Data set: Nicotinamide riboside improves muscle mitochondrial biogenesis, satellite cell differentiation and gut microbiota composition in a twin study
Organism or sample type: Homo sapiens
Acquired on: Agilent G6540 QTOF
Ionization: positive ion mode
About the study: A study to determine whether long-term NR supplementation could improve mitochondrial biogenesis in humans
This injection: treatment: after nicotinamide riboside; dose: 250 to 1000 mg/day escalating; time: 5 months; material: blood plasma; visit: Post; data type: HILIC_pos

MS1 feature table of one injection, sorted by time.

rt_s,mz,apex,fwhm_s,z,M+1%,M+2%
78,256.173,3.9e2,12,-,-,-
78,128.082,1.5e3,2,-,-,-
78,595.256,1.2e3,4,-,-,-
78,585.229,8.3e2,4,-,-,-
78,229.199,7.6e2,18,-,-,-
78,213.142,5.2e2,7,-,-,-
78,1254.902,5.2e2,2,1,93,-
78,672.528,5.1e2,7,-,-,-
78,193.141,4.0e2,10,-,-,-
78,629.501,3.8e2,13,-,-,-
79,590.321,2.0e3,3,1,38,-
79,1117.717,1.1e3,3,1,75,-
79,1085.651,9.0e2,2,-,-,-
79,606.296,8.7e2,2,-,-,-
79,422.346,6.0e2,13,-,-,-
79,185.166,5.8e2,5,-,-,-
79,453.394,4.8e2,4,-,-,-
79,452.315,3.9e2,4,-,-,-
79,1061.658,1.7e3,3,-,-,-
79,258.171,1.6e3,7,-,-,-
79,239.147,6.8e2,8,-,-,-
79,1281.926,4.5e2,11,-,-,-
80,1073.743,1.4e3,4,1,55,-
80,582.294,1.1e3,2,-,-,-
80,516.310,7.4e2,3,-,-,-
80,562.425,7.2e2,3,-,-,-
80,351.330,6.6e2,15,-,-,-
80,1109.651,5.8e2,5,-,-,-
80,1081.718,5.5e2,2,-,-,-
80,453.342,4.2e2,4,-,-,-
80,624.296,3.9e2,4,-,-,-
81,527.434,1.2e3,27,-,-,-
81,776.513,5.6e2,4,-,-,-
81,688.519,4.6e2,9,-,-,-
81,562.326,1.5e3,5,-,-,-
81,623.286,5.8e2,5,-,-,-
81,72.044,5.6e2,5,-,-,-
81,292.045,5.0e2,4,-,-,-
81,1059.735,4.5e2,2,-,-,-
81,87.092,4.4e2,4,-,-,-
81,234.220,3.8e2,4,-,-,-
82,172.119,1.7e3,4,-,-,-
82,152.023,9.8e2,2,-,-,-
82,231.146,5.0e2,2,-,-,-
82,446.357,4.0e2,3,-,-,-
82,1589.050,1.9e3,4,1,66,90
82,136.049,1.2e3,6,-,-,-
82,302.196,1.1e3,3,-,-,-
82,1098.637,4.4e2,3,-,-,-
83,1085.660,1.9e3,4,1,65,-
83,672.292,1.9e3,3,1,35,-
83,290.050,1.4e3,5,-,-,-
83,1084.649,1.1e3,2,-,-,-
83,556.337,8.4e2,4,-,-,-
83,564.309,7.5e2,4,-,-,-
83,1082.657,4.9e2,2,-,-,-
84,560.311,1.7e3,4,-,-,-
84,1585.014,9.2e2,2,1,98,-
84,621.269,6.5e2,3,-,-,-
84,1051.675,1.4e3,3,1,52,-
84,682.330,1.3e3,3,1,38,-
84,330.227,1.3e3,4,-,-,-
84,1053.687,1.2e3,4,-,-,-
84,1106.613,1.1e3,3,-,-,-
84,532.338,9.0e2,4,-,-,-
84,1055.698,5.3e2,2,1,75,-
84,1108.636,4.5e2,5,-,-,-
85,1559.004,1.9e3,2,1,80,110
85,1104.605,1.8e3,2,-,-,-
85,702.535,5.3e2,7,-,-,-
86,1556.986,8.1e2,3,-,-,-
86,578.397,7.0e2,4,-,-,-
86,1055.634,6.5e2,3,-,-,-
86,219.013,6.3e2,4,-,-,-
86,528.301,4.3e2,4,-,-,-
86,963.643,1.8e3,4,1,59,-
86,1080.600,1.0e3,4,1,74,-
86,337.276,8.6e2,4,-,-,-
86,1279.913,5.8e2,7,1,72,-
86,1053.624,5.6e2,4,-,-,-
86,1301.900,5.2e2,6,1,64,-
86,1069.589,3.9e2,5,-,-,-
87,1532.984,1.0e3,4,1,81,-
87,671.324,5.9e2,3,-,-,-
87,186.077,5.3e2,3,-,-,-
87,536.366,4.7e2,4,-,-,-
87,582.423,4.6e2,4,-,-,-
87,1278.899,3.9e2,4,-,-,-
87,554.394,2.0e3,4,1,40,-
87,313.274,1.9e3,4,-,-,-
87,104.107,1.5e3,6,-,-,-
87,498.171,7.2e2,3,-,-,-
87,318.227,6.7e2,6,-,-,-
87,599.440,6.6e2,4,-,-,-
87,782.461,4.9e2,4,2,98,-
87,1525.958,4.4e2,2,-,-,-
88,1508.984,1.8e3,4,1,87,-
88,1044.583,1.6e3,3,1,48,20
88,1030.129,1.2e3,4,2,146,-
88,1019.132,1.1e3,4,-,-,-
